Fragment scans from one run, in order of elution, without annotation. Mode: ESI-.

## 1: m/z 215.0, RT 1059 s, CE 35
mz,intensity
156.3,100
156.8,95
155.3,62
194.3,59
166.4,45
154.3,36
170.3,16
196.2,8

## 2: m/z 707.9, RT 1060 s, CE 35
mz,intensity
707.7,100
463.4,47
398.6,35
460.9,32
323.4,29
353.2,24
362.2,24
649.6,24
390.6,20
430.5,20
687.8,20
393.0,19
431.3,17
523.5,17
603.7,16
503.4,15
297.5,13
597.0,13
607.5,13
437.5,12
568.6,12
419.7,11
465.4,11
627.6,11
689.5,11
451.5,9
669.7,9
308.2,8
318.5,8
397.7,8
401.5,8
487.6,8
539.5,8
567.5,8
355.3,7
367.6,7

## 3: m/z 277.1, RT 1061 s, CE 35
mz,intensity
192.3,100
132.1,34
256.3,26
236.3,15
212.2,12
118.1,11
164.6,11
188.4,11
213.2,9
178.6,9
172.3,7
216.4,7
102.0,6
257.0,6
228.2,4
258.1,3
134.3,3
162.4,2
168.7,2
232.3,2

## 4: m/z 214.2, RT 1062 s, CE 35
mz,intensity
155.4,100
156.3,6

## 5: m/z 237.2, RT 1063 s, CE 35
mz,intensity
216.4,100
152.3,57
132.3,41
176.2,26
196.4,24
148.3,23
237.2,20
208.4,18
188.4,17
192.5,17
134.3,15
168.4,14
128.4,12
156.3,11
124.3,10
155.5,10
172.4,10
170.9,5
193.1,5
137.9,3

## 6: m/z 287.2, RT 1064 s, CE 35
mz,intensity
232.2,100
132.3,56
112.2,23
266.4,13
246.4,12
116.4,9
206.4,5
220.5,5
113.3,4
202.6,4
240.8,4
182.4,3
164.5,2

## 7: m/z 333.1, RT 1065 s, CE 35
mz,intensity
312.3,100
272.4,97
200.3,45
244.3,44
292.3,41
314.5,40
182.3,31
248.3,29
286.5,23
228.1,20
158.5,19
228.6,18
268.3,18
160.1,16
214.4,16
313.9,15
202.5,13
220.3,12
237.4,12
304.6,12
140.8,11
208.0,10
212.2,10
140.2,9
207.1,9
208.6,9
246.4,9
210.5,8
232.3,8
196.2,5
206.4,5
333.3,5
191.0,4
231.2,3
266.0,2

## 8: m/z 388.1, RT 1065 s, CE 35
mz,intensity
214.4,100
347.4,66
327.4,38
367.4,31
110.3,12
171.5,12
243.2,12
186.1,9
240.1,6

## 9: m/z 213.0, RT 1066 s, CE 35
mz,intensity
197.3,100
192.3,71
168.2,33
100.2,25
172.3,18
136.5,14
164.4,10
122.2,9
152.4,9
124.2,7
141.0,6
194.2,6
150.1,4

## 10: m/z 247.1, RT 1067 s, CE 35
mz,intensity
200.4,100
226.5,89
206.4,49
176.3,40
228.4,36
202.2,32
180.5,25
162.3,24
218.5,20
118.3,18
178.5,17
198.4,16
201.5,14
126.5,14
199.3,12
247.4,12
159.2,8
140.1,7
166.1,3
114.1,2
138.2,2
229.0,2

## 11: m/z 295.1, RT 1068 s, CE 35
mz,intensity
276.2,100
254.2,32
226.4,22
234.4,22
266.5,17
158.4,16
170.4,15
230.5,14
190.4,12
162.4,11
182.2,10
198.3,10
152.1,9
210.7,7
128.2,6
236.3,6
148.5,5
206.6,4
274.3,4

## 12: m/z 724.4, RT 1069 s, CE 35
mz,intensity
724.7,100
337.1,96
378.3,92
382.4,84
518.4,72
624.7,72
540.6,64
439.1,60
171.4,56
520.4,56
364.5,48
706.3,48
464.5,40
560.5,36
405.3,32
406.5,32
424.5,32
454.3,32
703.6,32
340.4,28
404.2,28
446.3,28
298.1,24
426.4,24
432.2,24
432.9,24
559.6,24
345.6,20
430.2,20
453.2,20
370.3,16
444.6,16
448.2,16
505.9,16
346.6,12
390.3,12

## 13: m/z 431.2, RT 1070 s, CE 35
mz,intensity
390.4,100
306.5,100
410.3,88
350.5,81
412.3,75
326.4,47
310.5,43
370.4,43
330.5,38
266.4,37
304.4,33
362.2,32
346.3,30
286.3,29
316.5,26
322.5,26
364.4,25
298.5,24
246.3,22
212.5,21
308.4,19
342.7,17
186.4,15
242.4,15
206.6,14
392.4,13
302.5,13
352.2,13
366.4,12
342.3,10
278.3,10
222.3,9
164.2,8
218.2,8
352.7,8
360.4,8

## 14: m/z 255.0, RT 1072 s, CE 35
mz,intensity
170.3,100
214.3,88
206.4,42
234.1,35
166.6,28
194.5,28
210.6,25
146.1,15
153.1,15
152.4,14
158.2,14
172.6,13
186.4,12
208.4,12
180.1,11
144.3,10
236.5,9
128.3,7
180.8,7
196.3,4
215.7,4

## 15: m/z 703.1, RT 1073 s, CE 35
mz,intensity
702.7,100
362.4,51
458.6,51
452.6,42
400.4,37
412.4,37
498.5,36
538.6,36
392.4,34
388.4,33
410.4,32
502.5,32
582.6,32
446.3,30
384.5,27
682.6,27
406.4,25
602.7,25
356.9,22
450.3,22
642.9,22
352.3,21
354.4,21
454.7,21
474.3,21
684.7,21
420.6,19
434.4,19
558.5,19
378.5,18
430.6,18
432.4,18
300.6,16
370.4,16
398.3,16
556.4,16

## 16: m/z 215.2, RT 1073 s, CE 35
mz,intensity
156.4,100
155.3,10
154.4,8
157.0,5

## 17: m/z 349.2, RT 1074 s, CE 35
mz,intensity
328.4,100
224.3,56
308.4,53
244.5,43
204.4,26
196.5,24
214.5,22
268.3,22
198.2,21
216.4,20
184.4,19
168.5,17
264.3,16
292.2,13
330.3,12
116.4,11
200.5,8
250.3,8
304.4,8
178.6,8
160.4,7
170.0,7
248.2,7
248.6,7
260.5,7
288.1,6
242.3,4
159.9,3
284.3,2

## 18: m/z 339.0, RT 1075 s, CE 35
mz,intensity
318.5,100
298.3,100
162.4,73
278.4,40
254.4,36
234.3,32
230.6,31
210.3,30
320.4,27
250.6,27
214.3,24
232.4,20
292.4,19
310.6,18
274.3,15
186.3,15
248.4,13
178.3,12
258.6,11
180.6,10
238.3,9
270.2,9
190.8,8
126.1,8
229.9,5
299.3,5
193.2,5
275.1,4
280.3,4
140.1,3
192.2,2

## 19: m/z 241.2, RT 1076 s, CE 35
mz,intensity
220.4,100
132.4,97
196.3,79
116.2,68
154.2,46
212.5,40
136.4,27
200.6,27
172.2,23
156.3,22
152.6,20
176.4,20
241.3,20
158.2,19
130.3,18
176.9,16
192.5,15
194.4,13
156.8,9
220.8,7

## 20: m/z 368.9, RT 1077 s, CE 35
mz,intensity
328.4,100
348.3,63
244.4,47
304.3,45
284.3,31
308.6,29
214.5,28
164.4,24
330.4,21
324.2,19
264.5,17
130.3,17
186.5,15
216.5,14
256.1,10
198.3,9
280.4,9
350.2,9
210.4,9
268.7,9
300.3,9
184.2,8
286.4,8
306.5,8
131.1,8
294.2,6
320.3,6
225.9,3
302.3,2

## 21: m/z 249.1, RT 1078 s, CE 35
mz,intensity
228.2,100
204.7,32
208.4,29
180.3,22
220.4,18
134.3,14
116.1,13
164.4,12
182.6,10

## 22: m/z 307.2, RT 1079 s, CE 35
mz,intensity
266.3,100
286.4,88
132.0,80
198.6,62
288.2,54
246.6,52
214.2,46
242.5,36
133.3,30
226.3,30
222.6,20
267.9,20
116.3,18
154.6,16
224.5,16
180.3,14
202.1,12
204.7,12
216.4,12
210.6,10
260.0,10
110.1,8
182.3,8

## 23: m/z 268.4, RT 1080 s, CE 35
mz,intensity
268.4,100
248.3,26
228.3,10
184.4,10
171.6,10
164.3,7
182.3,6
208.3,6
224.3,5
228.8,5
220.4,5
249.1,5
176.7,4
202.3,4
240.4,4
154.4,3
204.4,3
162.3,3
124.0,3
138.3,3
137.1,2
251.2,2
132.2,1
164.9,1
136.0,1

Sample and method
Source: Mus musculus
Mass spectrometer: ABI Sciex 5500 QTrap
Study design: Lipidomics of mouse embryonic lenses at E18.5 comparing Gpx4 knockout with wild type to test how GPX4 loss affects phospholipids and oxidized phospholipids. Four pooled lens samples per genotype were each acquired with three scan types.
Run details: material: embryonic eye lens; method: EMS with IDA, negative mode, C18; time: embryonic day 18.5; genotype: wild type; sample source: Eye lens tissue
Study: Deficiency in glutathione peroxidase 4 (GPX4) results in abnormal lens development and newborn cataract
Repository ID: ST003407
